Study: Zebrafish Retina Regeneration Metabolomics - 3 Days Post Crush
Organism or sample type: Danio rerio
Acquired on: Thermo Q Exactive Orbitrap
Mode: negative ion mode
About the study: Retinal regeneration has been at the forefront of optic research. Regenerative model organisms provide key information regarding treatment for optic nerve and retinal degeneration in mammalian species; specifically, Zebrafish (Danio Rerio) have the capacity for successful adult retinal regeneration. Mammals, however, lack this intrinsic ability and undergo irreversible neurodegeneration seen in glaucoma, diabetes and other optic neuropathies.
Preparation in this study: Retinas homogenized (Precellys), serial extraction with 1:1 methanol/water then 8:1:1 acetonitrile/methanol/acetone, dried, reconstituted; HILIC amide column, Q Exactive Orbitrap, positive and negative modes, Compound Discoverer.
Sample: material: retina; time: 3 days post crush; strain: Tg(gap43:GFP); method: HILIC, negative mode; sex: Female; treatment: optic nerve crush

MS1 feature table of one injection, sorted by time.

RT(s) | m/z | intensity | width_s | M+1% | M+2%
251 | 441.155 | 1.5e5 | 5 | - | -
251 | 293.151 | 1.4e5 | 4 | - | -
252 | 94.989 | 2.1e6 | 19 | - | -
252 | 80.974 | 5.0e5 | 7 | - | -
252 | 129.994 | 3.4e5 | 4 | - | -
252 | 131.991 | 2.2e5 | 4 | - | -
252 | 117.018 | 1.7e5 | 18 | - | -
253 | 142.972 | 1.5e6 | 12 | - | -
253 | 140.975 | 1.5e6 | 8 | - | -
253 | 195.976 | 1.2e6 | 9 | - | -
253 | 193.979 | 9.5e5 | 12 | - | -
253 | 87.971 | 9.2e5 | 12 | - | -
253 | 89.969 | 7.1e5 | 12 | - | -
253 | 197.973 | 5.6e5 | 12 | - | -
253 | 144.969 | 4.8e5 | 10 | - | -
253 | 329.483 | 3.7e5 | 5 | - | -
253 | 125.945 | 3.4e5 | 12 | - | -
253 | 248.980 | 3.3e5 | 5 | - | -
253 | 301.983 | 2.9e5 | 6 | - | -
253 | 356.984 | 2.9e5 | 5 | - | -
253 | 169.017 | 2.6e5 | 17 | - | -
253 | 355.985 | 2.5e5 | 10 | - | -
253 | 106.922 | 2.3e5 | 12 | - | -
253 | 328.485 | 2.3e5 | 5 | - | -
253 | 354.987 | 2.2e5 | 6 | - | -
253 | 82.971 | 2.0e5 | 19 | - | -
253 | 246.983 | 1.9e5 | 6 | - | -
253 | 146.866 | 1.9e5 | 13 | - | -
253 | 331.480 | 1.8e5 | 6 | - | -
253 | 144.869 | 1.8e5 | 14 | - | -
253 | 91.966 | 1.5e5 | 6 | - | -
253 | 327.486 | 1.5e5 | 9 | - | -
253 | 409.987 | 1.5e5 | 5 | - | -
253 | 464.987 | 1.2e5 | 5 | - | -
253 | 515.994 | 1.2e5 | 7 | - | -
253 | 199.970 | 1.2e5 | 10 | - | -
253 | 383.485 | 1.1e5 | 4 | - | -
254 | 184.039 | 1.6e6 | 3 | - | -
254 | 149.065 | 8.4e5 | 3 | - | -
254 | 125.990 | 7.2e5 | 4 | - | -
254 | 112.985 | 5.3e5 | 75 | - | -
254 | 186.036 | 5.0e5 | 4 | - | -
254 | 135.075 | 3.5e5 | 10 | - | -
254 | 124.992 | 3.4e5 | 4 | - | -
254 | 124.994 | 2.7e5 | 4 | - | -
254 | 207.005 | 2.5e5 | 4 | - | -
254 | 168.998 | 2.3e5 | 4 | - | -
254 | 149.059 | 1.9e5 | 4 | - | -
254 | 106.980 | 1.7e5 | 4 | - | -
254 | 357.982 | 1.7e5 | 12 | - | -
254 | 836.011 | 1.1e5 | 7 | - | -
255 | 152.002 | 2.2e6 | 5 | - | -
255 | 210.044 | 2.2e6 | 4 | - | -
255 | 79.956 | 4.1e5 | 5 | - | -
255 | 330.920 | 3.0e5 | 22 | - | -
255 | 324.954 | 1.2e5 | 5 | - | -
255 | 191.816 | 1.1e5 | 8 | - | -
256 | 132.899 | 1.6e6 | 7 | - | -
256 | 393.073 | 1.5e6 | 5 | 13 | -
256 | 166.834 | 1.4e6 | 17 | - | -
256 | 166.836 | 1.1e6 | 23 | - | -
256 | 168.831 | 5.4e5 | 17 | - | -
256 | 180.016 | 3.6e5 | 10 | - | -
256 | 200.806 | 2.1e5 | 8 | - | -
256 | 198.809 | 1.6e5 | 8 | - | -
256 | 326.113 | 1.5e5 | 5 | - | -
256 | 292.071 | 1.2e5 | 4 | - | -
256 | 277.087 | 1.2e5 | 4 | - | -
257 | 167.834 | 1.5e6 | 25 | - | -
257 | 137.891 | 1.1e6 | 5 | - | -
257 | 298.070 | 8.9e5 | 10 | - | -
257 | 182.950 | 5.4e5 | 5 | - | -
257 | 441.081 | 4.4e5 | 10 | 21 | 32
257 | 152.883 | 3.1e5 | 5 | - | -
257 | 300.068 | 3.0e5 | 12 | - | -
257 | 150.889 | 1.8e5 | 13 | - | -
257 | 195.810 | 1.6e5 | 7 | - | -
257 | 224.917 | 1.5e5 | 5 | - | -
257 | 320.063 | 1.1e5 | 18 | - | -
258 | 133.013 | 2.0e6 | 7 | 5 | -
258 | 185.022 | 1.5e6 | 19 | - | -
258 | 174.964 | 1.3e6 | 10 | 9 | 37
258 | 130.956 | 1.0e6 | 13 | - | -
258 | 153.868 | 7.6e5 | 6 | - | -
258 | 571.132 | 7.5e5 | 4 | - | -
258 | 187.019 | 5.3e5 | 19 | - | -
258 | 155.865 | 4.9e5 | 7 | - | -
258 | 263.950 | 4.3e5 | 15 | - | -
258 | 132.953 | 4.2e5 | 20 | - | -
258 | 259.023 | 4.0e5 | 20 | - | -
258 | 325.033 | 3.9e5 | 4 | - | -
258 | 330.070 | 3.9e5 | 4 | - | -
258 | 173.967 | 3.7e5 | 10 | - | -
258 | 385.010 | 3.4e5 | 5 | - | -
258 | 217.854 | 3.1e5 | 17 | - | -
258 | 211.929 | 3.0e5 | 15 | - | -
258 | 150.886 | 2.9e5 | 5 | - | -
258 | 241.012 | 2.7e5 | 20 | - | -
258 | 115.003 | 2.3e5 | 25 | - | -
258 | 182.988 | 2.1e5 | 27 | - | -
258 | 366.999 | 2.0e5 | 6 | - | -
258 | 183.006 | 2.0e5 | 19 | - | -
258 | 535.155 | 1.8e5 | 6 | - | -
258 | 361.010 | 1.7e5 | 4 | - | -
258 | 197.808 | 1.6e5 | 5 | - | -
258 | 253.077 | 1.6e5 | 4 | - | -
258 | 144.029 | 1.5e5 | 6 | - | -
258 | 327.030 | 1.5e5 | 4 | - | -
258 | 261.020 | 1.4e5 | 19 | - | -
258 | 265.947 | 1.4e5 | 18 | - | -
258 | 279.039 | 1.4e5 | 5 | - | -
258 | 593.114 | 1.3e5 | 4 | - | -
258 | 322.023 | 1.1e5 | 7 | - | -
258 | 252.074 | 1.1e5 | 4 | - | -
258 | 213.926 | 1.1e5 | 10 | - | -
259 | 216.854 | 1.3e6 | 17 | - | -
259 | 161.935 | 8.4e5 | 18 | - | -
259 | 173.004 | 3.2e5 | 19 | - | -
259 | 167.836 | 3.1e5 | 13 | - | -
259 | 255.823 | 2.7e5 | 9 | - | -
259 | 171.832 | 1.4e5 | 9 | - | -
259 | 214.859 | 1.4e5 | 16 | - | -
259 | 119.946 | 1.4e5 | 4 | - | -
259 | 170.082 | 1.3e5 | 15 | - | -
259 | 155.873 | 1.3e5 | 18 | - | -
259 | 279.085 | 1.1e5 | 4 | - | -
260 | 237.917 | 3.6e5 | 17 | - | -
260 | 169.833 | 2.6e5 | 12 | - | -
260 | 121.030 | 2.5e5 | 21 | - | -
260 | 203.946 | 1.4e5 | 15 | - | -
260 | 365.949 | 1.4e5 | 5 | - | -
260 | 190.018 | 1.3e5 | 7 | - | -
261 | 101.023 | 3.8e5 | 13 | - | -
261 | 204.942 | 2.8e5 | 13 | - | -
261 | 257.820 | 2.7e5 | 12 | - | -
261 | 105.016 | 1.4e5 | 18 | - | -
261 | 363.953 | 1.4e5 | 6 | - | -
261 | 138.859 | 1.1e5 | 19 | - | -
262 | 132.867 | 2.2e6 | 9 | - | -
262 | 294.038 | 1.4e6 | 7 | 10 | 32
262 | 192.052 | 1.3e6 | 5 | 8 | -
262 | 134.864 | 1.2e6 | 20 | - | -
262 | 134.865 | 8.1e5 | 19 | - | -
262 | 255.233 | 8.0e5 | 28 | - | -
262 | 237.076 | 6.9e5 | 5 | - | -
262 | 364.950 | 6.6e5 | 6 | - | -
262 | 136.862 | 6.2e5 | 19 | - | -
262 | 354.016 | 5.2e5 | 5 | - | -
262 | 366.948 | 4.3e5 | 6 | - | -
262 | 504.161 | 3.9e5 | 6 | - | -
262 | 540.138 | 3.7e5 | 6 | 21 | 34
262 | 362.078 | 3.6e5 | 5 | - | -
262 | 336.005 | 2.3e5 | 5 | - | -
262 | 191.045 | 2.2e5 | 5 | - | -
262 | 174.934 | 1.8e5 | 22 | - | -
262 | 227.202 | 1.5e5 | 31 | - | -
262 | 566.060 | 1.5e5 | 4 | - | -
262 | 375.997 | 1.4e5 | 6 | - | -
262 | 565.062 | 1.3e5 | 4 | - | -
262 | 190.037 | 1.2e5 | 8 | - | -
263 | 415.221 | 1.2e6 | 9 | 18 | -
263 | 299.075 | 3.7e5 | 6 | - | -
263 | 495.148 | 3.5e5 | 5 | - | -
263 | 215.083 | 2.4e5 | 14 | - | -
263 | 162.933 | 2.4e5 | 9 | - | -
263 | 136.861 | 2.4e5 | 20 | - | -
263 | 236.074 | 2.2e5 | 6 | - | -
263 | 318.083 | 2.2e5 | 6 | - | -
263 | 451.198 | 2.0e5 | 7 | - | -
263 | 146.024 | 1.9e5 | 44 | - | -
263 | 161.913 | 1.1e5 | 21 | - | -
264 | 415.124 | 1.3e6 | 5 | 17 | -
264 | 238.913 | 1.3e6 | 17 | - | -
264 | 157.123 | 1.0e6 | 40 | - | -
264 | 171.139 | 6.3e5 | 43 | - | -
264 | 156.001 | 2.8e5 | 22 | - | -
264 | 138.987 | 2.8e5 | 18 | - | -
264 | 213.880 | 2.1e5 | 15 | - | -
264 | 239.913 | 2.0e5 | 18 | - | -
264 | 142.924 | 1.9e5 | 18 | - | -
264 | 157.944 | 1.3e5 | 18 | - | -
265 | 103.039 | 1.3e6 | 3 | - | -
265 | 129.091 | 4.2e5 | 34 | - | -
265 | 158.940 | 3.2e5 | 9 | - | -
265 | 293.151 | 3.1e5 | 6 | - | -
265 | 315.894 | 2.0e5 | 17 | - | -
265 | 82.029 | 1.6e5 | 43 | - | -
265 | 271.941 | 1.3e5 | 16 | - | -
265 | 168.836 | 1.3e5 | 18 | - | -
265 | 310.903 | 1.2e5 | 7 | - | -
267 | 229.156 | 1.7e6 | 6 | 11 | -
267 | 179.034 | 3.9e5 | 9 | 15 | -
267 | 183.934 | 1.9e5 | 17 | - | -
267 | 237.993 | 1.7e5 | 9 | - | -
267 | 300.193 | 1.4e5 | 9 | - | -
267 | 515.146 | 1.2e5 | 7 | - | -
267 | 446.119 | 1.2e5 | 7 | - | -
267 | 306.909 | 1.1e5 | 6 | - | -
268 | 357.082 | 1.8e6 | 6 | 13 | -
268 | 136.891 | 1.5e6 | 8 | - | -
